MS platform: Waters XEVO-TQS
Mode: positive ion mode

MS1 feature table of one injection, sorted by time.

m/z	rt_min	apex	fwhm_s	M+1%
225.189	4.67	1.8e6	14	-
118.248	4.71	4.9e6	31	-
221.027	4.71	4.7e6	37	-
221.155	4.71	4.6e6	92	-
221.091	4.71	4.5e6	31	-
224.421	4.71	3.4e6	51	-
160.706	4.71	3.4e6	47	-
233.386	4.71	3.1e6	24	-
199.191	4.71	2.5e6	12	-
160.513	4.71	2.2e6	16	-
221.604	4.71	2.1e6	22	-
99.484	4.74	3.0e6	82	-
222.756	4.74	2.2e6	43	-
222.948	4.74	2.1e6	22	-
223.204	4.74	2.0e6	10	-
101.149	4.78	3.5e6	16	-
220.707	4.78	2.7e6	39	-
88.341	4.78	2.6e6	24	-
194.773	4.78	2.6e6	39	-
237.100	4.78	2.5e6	16	-
100.765	4.78	2.3e6	24	-
194.837	4.81	4.9e6	45	-
234.282	4.81	2.8e6	43	-
147.834	4.81	2.2e6	20	-
195.157	4.84	3.3e6	171	-
117.864	4.84	3.0e6	104	-
134.258	4.84	2.7e6	49	-
237.740	4.84	2.4e6	14	-
179.340	4.84	2.1e6	35	-
177.035	4.84	2.0e6	29	-
177.931	4.88	1.0e7	102	-
239.085	4.88	3.1e6	61	-
147.450	4.88	2.5e6	20	-
148.602	4.88	2.4e6	57	-
217.377	4.91	3.6e6	82	-
161.218	4.91	3.5e6	114	-
178.508	4.91	3.2e6	61	-
239.213	4.91	3.2e6	51	-
233.450	4.91	2.8e6	35	-
234.795	4.91	2.7e6	27	-
237.356	4.95	3.4e6	22	-
238.124	4.95	3.2e6	29	-
149.051	4.95	3.1e6	22	-
292.744	4.95	2.8e6	49	-
177.099	4.95	2.7e6	16	-
101.341	4.95	2.5e6	14	-
199.319	4.95	1.9e6	14	-
178.572	4.98	3.5e6	49	-
293.320	4.98	3.3e6	18	-
114.277	4.98	3.1e6	22	-
252.083	4.98	2.5e6	27	-
267.131	4.98	2.5e6	22	-
179.660	4.98	2.5e6	18	-
199.384	4.98	2.4e6	10	-
55.999	5.01	4.1e6	35	-
148.859	5.01	3.4e6	14	-
146.233	5.01	3.3e6	59	-
87.572	5.01	2.4e6	18	-
464.273	5.05	1.0e7	12	-
464.145	5.05	8.9e6	12	-
464.401	5.05	8.5e6	12	-
464.016	5.05	8.4e6	16	-
464.465	5.05	8.0e6	16	-
464.209	5.05	8.0e6	12	-
464.529	5.05	6.7e6	14	-
463.824	5.05	4.6e6	14	-
69.256	5.05	3.9e6	106	-
147.898	5.05	2.9e6	12	-
128.558	5.05	2.9e6	24	-
68.744	5.08	4.9e6	114	-
465.169	5.08	4.4e6	10	-
180.237	5.08	4.1e6	20	-
293.256	5.08	3.5e6	88	-
238.701	5.08	2.6e6	18	-
178.956	5.08	2.4e6	22	-
237.228	5.11	4.9e6	22	-
160.642	5.11	3.8e6	35	-
237.868	5.11	3.5e6	22	-
194.453	5.11	3.4e6	49	-
233.450	5.11	3.2e6	16	-
181.646	5.11	3.1e6	18	-
56.127	5.11	2.7e6	29	-
508.193	5.15	1.6e7	12	-
508.065	5.15	1.4e7	6	-
508.449	5.15	1.3e7	12	-
508.385	5.15	1.2e7	8	-
100.316	5.15	1.2e7	112	-
508.513	5.15	9.7e6	18	-
509.473	5.15	9.6e6	12	-
508.961	5.15	5.9e6	14	-
181.966	5.15	5.9e6	86	-
68.808	5.15	4.7e6	151	-
236.780	5.15	3.5e6	31	-
180.301	5.15	3.4e6	37	-
117.800	5.15	3.3e6	29	-
178.636	5.15	2.6e6	22	-
178.764	5.15	2.3e6	29	-
178.060	5.18	1.3e7	110	-
235.627	5.18	1.1e7	84	-
553.585	5.18	5.5e6	14	-
221.924	5.18	5.5e6	55	-
216.993	5.18	4.0e6	59	-
236.587	5.18	3.9e6	41	-
239.277	5.18	3.8e6	47	-
161.154	5.18	3.5e6	10	-
170.695	5.18	3.3e6	10	-
294.857	5.18	3.2e6	12	-
222.884	5.18	3.0e6	18	-
68.551	5.18	3.0e6	135	-
178.892	5.18	2.8e6	10	-
178.828	5.18	2.7e6	12	-
552.432	5.22	2.0e7	6	-
236.203	5.22	1.9e7	27	-
236.139	5.22	1.9e7	33	-
235.883	5.22	1.8e7	37	-
552.112	5.22	1.8e7	6	-
552.176	5.22	1.8e7	6	-
552.304	5.22	1.8e7	6	-
236.075	5.22	1.6e7	55	-
552.368	5.22	1.6e7	8	-
235.755	5.22	1.6e7	41	-
551.920	5.22	1.6e7	6	-
552.496	5.22	1.6e7	12	-
235.947	5.22	1.6e7	41	-
236.331	5.22	1.5e7	22	-
552.240	5.22	1.5e7	8	-
551.984	5.22	1.5e7	6	-
552.048	5.22	1.5e7	8	-
235.819	5.22	1.4e7	61	-
552.560	5.22	1.3e7	8	-
236.267	5.22	1.3e7	39	-
552.624	5.22	1.3e7	6	-
551.856	5.22	1.2e7	8	-
235.691	5.22	1.2e7	80	-
236.395	5.22	1.2e7	22	-
553.265	5.22	1.0e7	14	-
552.752	5.22	9.8e6	12	-
552.945	5.22	9.7e6	12	-
236.459	5.22	9.6e6	22	-
552.816	5.22	9.5e6	14	-
553.329	5.22	8.9e6	10	-
553.393	5.22	8.7e6	12	-
553.072	5.22	8.5e6	14	-
552.688	5.22	7.8e6	12	-
553.521	5.22	7.7e6	12	-
553.201	5.22	7.4e6	12	-
553.137	5.22	6.8e6	12	-
236.523	5.22	5.2e6	49	-
236.651	5.22	4.8e6	31	-
145.785	5.22	4.3e6	49	-
237.036	5.22	4.2e6	10	-
195.093	5.22	4.1e6	12	-
145.529	5.22	4.0e6	43	-
295.241	5.22	3.4e6	14	-
236.972	5.22	3.2e6	31	-
214.112	5.22	3.2e6	8	-
236.844	5.22	3.2e6	24	-
147.450	5.22	3.1e6	12	-
597.375	5.25	1.9e7	12	-
597.631	5.25	1.4e7	12	-
177.996	5.25	1.1e7	102	-
178.252	5.25	9.9e6	114	-
236.908	5.25	3.6e6	35	-
251.955	5.25	3.6e6	16	-
283.203	5.25	2.8e6	14	-
198.935	5.25	2.4e6	20	-
221.668	5.28	3.9e6	69	-
195.221	5.28	3.7e6	45	-
88.213	5.28	2.8e6	33	-
113.957	5.28	2.7e6	14	-
236.011	5.32	1.4e7	47	-
99.548	5.32	7.7e6	77	-
145.977	5.32	5.1e6	49	-
145.657	5.32	4.1e6	41	-
216.737	5.32	3.9e6	61	-
145.913	5.32	3.2e6	59	-
55.807	5.32	3.1e6	24	-
238.893	5.32	3.1e6	61	-
194.773	5.32	2.8e6	22	-
193.684	5.35	5.6e6	59	-
194.389	5.35	5.4e6	24	-
239.021	5.35	4.2e6	35	-
252.852	5.39	5.4e6	14	-
252.980	5.39	3.8e6	31	-
417.086	5.42	2.9e7	6	-
177.675	5.42	9.0e6	102	-
178.316	5.42	8.6e6	141	-
292.744	5.42	8.0e6	29	-
292.680	5.42	6.8e6	27	-
180.109	5.42	4.6e6	35	-
69.064	5.42	4.2e6	86	-
253.492	5.42	4.1e6	45	-
293.064	5.45	1.2e7	16	-
148.602	5.45	1.1e7	8	-
293.320	5.45	1.0e7	20	-
158.208	5.45	8.6e6	16	-
149.179	5.45	8.0e6	16	-
292.808	5.45	7.4e6	24	-
178.444	5.45	6.3e6	114	-
157.824	5.45	5.3e6	18	-
